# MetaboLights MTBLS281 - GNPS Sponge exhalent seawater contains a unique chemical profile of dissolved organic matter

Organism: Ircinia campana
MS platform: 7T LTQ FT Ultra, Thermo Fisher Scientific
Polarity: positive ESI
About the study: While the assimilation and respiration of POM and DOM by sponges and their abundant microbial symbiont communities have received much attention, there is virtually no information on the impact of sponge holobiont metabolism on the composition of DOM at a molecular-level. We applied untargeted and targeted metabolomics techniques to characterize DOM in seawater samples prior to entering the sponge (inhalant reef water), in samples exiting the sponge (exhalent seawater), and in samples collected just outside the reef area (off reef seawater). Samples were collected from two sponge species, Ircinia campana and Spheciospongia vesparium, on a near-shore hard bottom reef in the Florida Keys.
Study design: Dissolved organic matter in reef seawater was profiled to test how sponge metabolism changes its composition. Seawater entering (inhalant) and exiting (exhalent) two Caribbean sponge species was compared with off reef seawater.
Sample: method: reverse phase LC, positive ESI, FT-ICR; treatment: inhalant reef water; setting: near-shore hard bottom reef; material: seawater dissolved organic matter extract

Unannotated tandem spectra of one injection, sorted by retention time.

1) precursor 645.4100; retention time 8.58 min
565.1755 4
583.2520 11
584.1096 7
591.4167 4
592.0828 5
599.2288 5
601.1936 15
608.9863 16
610.2905 7
615.2124 8
622.7753 7
626.5027 5
627.1788 100
628.1811 34
635.8505 9

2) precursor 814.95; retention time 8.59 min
448.2885 4
479.2809 5
502.2846 5
595.1161 5
717.2858 4
732.4424 5
752.0860 6
760.1169 12
770.1663 18
771.3041 16
777.5971 4
778.1520 19
779.3199 9
782.1199 8
784.2684 10
793.2015 5
796.2536 100
797.0743 50

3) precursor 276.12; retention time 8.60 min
160.0675 6
176.1650 5
188.1393 7
190.2362 7
202.1261 8
203.1526 7
214.1849 5
216.2078 21
217.0614 5
218.2279 4
230.0925 28
231.0706 6
232.1178 25
234.1693 15
240.1078 5
246.0685 10
248.0880 14
257.0982 11
258.1326 100
259.0314 9
267.0840 5

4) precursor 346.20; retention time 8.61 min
190.1324 5
272.0970 8
274.1623 6
284.1208 7
286.0970 8
288.2157 6
300.1788 17
301.1378 6
302.2065 16
310.1843 19
311.1836 5
315.3359 4
316.1963 8
318.2108 9
327.2783 13
328.1069 100
329.0830 24

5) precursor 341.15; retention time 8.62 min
99.9593 38
278.2011 4
279.1642 5
281.1031 5
294.2722 4
295.1148 15
296.0882 100
297.1103 8
305.0397 10
311.1381 7
322.1731 33
323.0441 84
324.1211 13
332.0511 4

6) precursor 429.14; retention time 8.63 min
364.9998 7
366.0533 5
367.1634 6
368.1970 6
369.1749 7
370.2602 6
382.9792 9
384.2150 15
385.2415 15
386.3039 5
391.9348 7
393.1263 17
393.9428 4
398.3063 8
399.2358 11
410.2031 55
411.1371 100
412.2124 28

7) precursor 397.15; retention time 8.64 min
333.0403 5
335.1212 6
336.9361 7
343.1290 4
351.1674 14
352.1557 5
353.1458 10
361.0628 16
367.2325 4
378.3178 20
379.1356 100
380.2326 10

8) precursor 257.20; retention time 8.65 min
83.9005 10
114.0157 5
144.0201 6
156.0877 100
198.1147 83
239.0930 48

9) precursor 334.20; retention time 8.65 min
270.2145 4
272.1849 4
274.1750 9
288.1025 13
290.1714 10
298.1087 7
316.1959 100
317.0711 7

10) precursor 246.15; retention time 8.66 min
215.1188 100
228.0887 11

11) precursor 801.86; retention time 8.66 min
273.7215 4
361.1464 4
583.4073 4
684.1788 5
702.1313 4
739.0274 10
739.9066 6
747.2666 9
757.2911 29
758.4253 6
765.1141 11
766.1812 15
769.2491 5
771.2817 12
783.2493 100
784.0319 23
792.2906 7

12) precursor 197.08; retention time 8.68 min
124.8803 100
137.0401 5
150.9577 8
155.0060 17
168.9913 4
178.9824 53

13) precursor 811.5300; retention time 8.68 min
624.4510 4
637.3493 5
641.2520 7
689.4937 6
705.5668 5
749.1561 8
766.2505 7
767.1178 22
774.7369 6
775.2410 12
779.4263 15
781.1542 10
782.0291 5
788.3979 4
793.1948 100
794.2157 25
796.2411 4
801.4459 5

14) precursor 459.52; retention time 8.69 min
370.2099 5
378.2545 5
395.1105 4
397.1532 7
398.2010 5
413.1372 8
414.1459 10
415.2141 21
416.1432 7
423.0175 13
424.0808 9
429.1316 9
430.1807 6
441.1136 100
442.0697 69
443.1748 5
450.4351 6

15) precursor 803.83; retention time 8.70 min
344.3020 9
374.4033 5
399.3615 5
424.2367 4
485.2048 6
524.3997 4
567.0396 7
626.4950 5
678.3558 6
705.2397 5
706.3286 5
721.1772 5
723.2128 9
741.0096 11
749.3195 6
757.2424 5
759.0521 9
760.3804 8
767.1741 19
767.9420 9
773.2172 15
785.1617 100
785.7367 16
786.2660 48
794.7144 11

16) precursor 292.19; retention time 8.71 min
162.0252 4
190.2425 6
204.0389 5
230.2798 6
232.0811 7
233.1124 4
236.0500 4
246.1598 19
248.2047 17
256.0725 7
260.0766 5
262.1000 7
263.0429 5
264.0723 8
273.1052 5
274.1286 100
275.1585 7

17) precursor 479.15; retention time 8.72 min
389.1244 5
399.1884 5
415.1049 6
416.1352 4
417.1413 11
418.2683 8
419.1044 9
420.2452 4
432.1976 8
433.0935 11
434.2410 18
435.1847 16
436.2050 5
442.1130 10
443.1581 18
447.1402 5
448.2139 9
449.2466 8
450.2249 7
460.1951 72
461.0741 100
462.2124 18
469.6957 6

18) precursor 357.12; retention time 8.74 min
228.1748 6
263.9357 5
266.0695 4
294.1199 7
295.2362 5
296.1324 7
297.2714 6
310.1509 6
311.1268 17
312.1948 10
313.1808 13
314.2155 8
320.0748 5
321.1309 14
325.3063 4
326.0854 4
327.0741 8
328.1064 7
329.0723 9
338.1539 49
339.0962 100
340.1364 18
347.9203 9

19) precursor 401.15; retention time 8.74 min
314.1698 5
337.0685 7
339.1349 4
341.1644 5
355.1488 12
356.1861 6
357.2202 12
364.1874 5
365.0399 12
365.9084 4
368.9816 5
371.2340 10
382.2628 35
383.0907 100
384.1999 15
391.9677 8

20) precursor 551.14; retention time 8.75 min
488.2568 5
489.1806 9
505.0333 9
506.2220 13
507.1662 16
508.2116 4
514.3289 9
515.0502 19
519.1812 5
520.3440 13
521.2320 10
532.1945 46
533.1317 100
534.0818 15
542.4678 7

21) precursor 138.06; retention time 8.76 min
71.9678 6
82.0792 20
83.1099 4
95.9713 98
96.9659 21
109.9703 37
120.0264 36
121.0413 20
138.0565 100

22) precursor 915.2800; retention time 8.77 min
567.1660 16
575.1336 14
664.8879 18
685.6767 19
690.3981 16
725.1660 17
755.7346 15
798.3555 20
823.1626 20
843.5222 14
851.0519 17
852.2853 16
853.1237 18
860.4460 13
861.5822 18
870.0631 31
871.1380 36
874.0990 20
876.0603 13
878.5098 13
879.3958 26
884.0867 13
884.8923 32
887.2469 38
893.3189 17
896.0793 100
896.7191 49
897.3130 63

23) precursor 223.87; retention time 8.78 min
149.1019 5
154.1085 5
162.9371 13
164.0267 12
164.8869 10
177.0223 18
177.9681 14
179.1115 7
180.0455 5
181.0536 6
182.1501 9
195.0639 13
196.0928 8
205.0770 66
206.0183 100
207.0952 6

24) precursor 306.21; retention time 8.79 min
137.9684 5
189.0863 7
232.0596 19
234.1317 4
244.0944 8
246.1371 13
247.2140 4
248.1850 4
260.2000 22
261.2032 5
262.1552 26
263.1688 8
270.1570 9
274.0614 6
278.0507 6
287.1400 23
288.0602 100
289.1488 17
296.9969 7

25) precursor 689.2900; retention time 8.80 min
488.1787 4
571.1979 11
609.3878 7
625.0081 9
626.2563 11
627.0787 16
635.2864 7
642.4999 9
643.2371 5
644.6020 8
645.3964 32
651.3325 5
652.2994 6
653.1312 20
658.2796 14
659.3745 18
660.1925 6
661.6870 6
670.2122 74
671.1063 100
672.1928 22
678.9396 4
680.1299 12
680.8793 8

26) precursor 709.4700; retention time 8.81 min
447.1960 5
489.2710 6
508.0722 4
527.8281 4
630.3706 6
647.2100 4
655.2421 6
662.7777 10
665.2038 16
666.2795 6
673.2375 23
677.3004 5
679.0168 9
679.6492 5
691.0540 100
691.6111 16
692.3021 16
700.0331 16
700.9003 4

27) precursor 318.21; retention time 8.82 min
148.1045 9
198.9140 7
214.2168 4
232.2126 4
246.1114 8
256.1459 6
258.1221 7
262.0019 4
272.1265 30
272.9931 6
274.0834 15
282.0383 7
283.1799 6
286.2076 6
288.0352 9
290.0591 8
300.1492 100
301.1122 16

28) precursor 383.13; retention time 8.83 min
319.1301 4
321.0786 6
329.0416 5
335.0828 4
337.1500 16
338.0909 4
339.1638 14
340.1699 4
347.0952 14
353.1014 8
364.2806 10
365.1348 100
366.1207 11

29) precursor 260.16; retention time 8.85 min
127.9097 9
145.9306 7
160.0277 8
173.0941 10
174.1052 9
190.1234 6
198.0868 6
199.1480 8
200.0545 18
201.0880 10
202.1337 8
212.0823 4
213.1711 4
214.1205 19
215.0759 100
216.0666 21
218.0975 7
229.9981 7
231.0316 6
231.9835 13
241.0471 17
242.0637 89
243.1231 16
245.1366 6

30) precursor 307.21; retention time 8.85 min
99.9147 29
120.0272 5
147.0350 14
152.1047 7
161.0785 7
171.1350 18
172.0217 5
189.0093 78
190.0372 27
207.1034 22
208.1854 10
233.0524 6
246.1350 17
247.0883 8
248.0932 12
249.1324 5
260.2794 6
261.0504 15
262.1056 9
263.0826 11
270.1284 5
271.0633 8
275.0725 5
276.9910 7
279.0908 6
288.2345 28
289.0687 100
290.1337 13
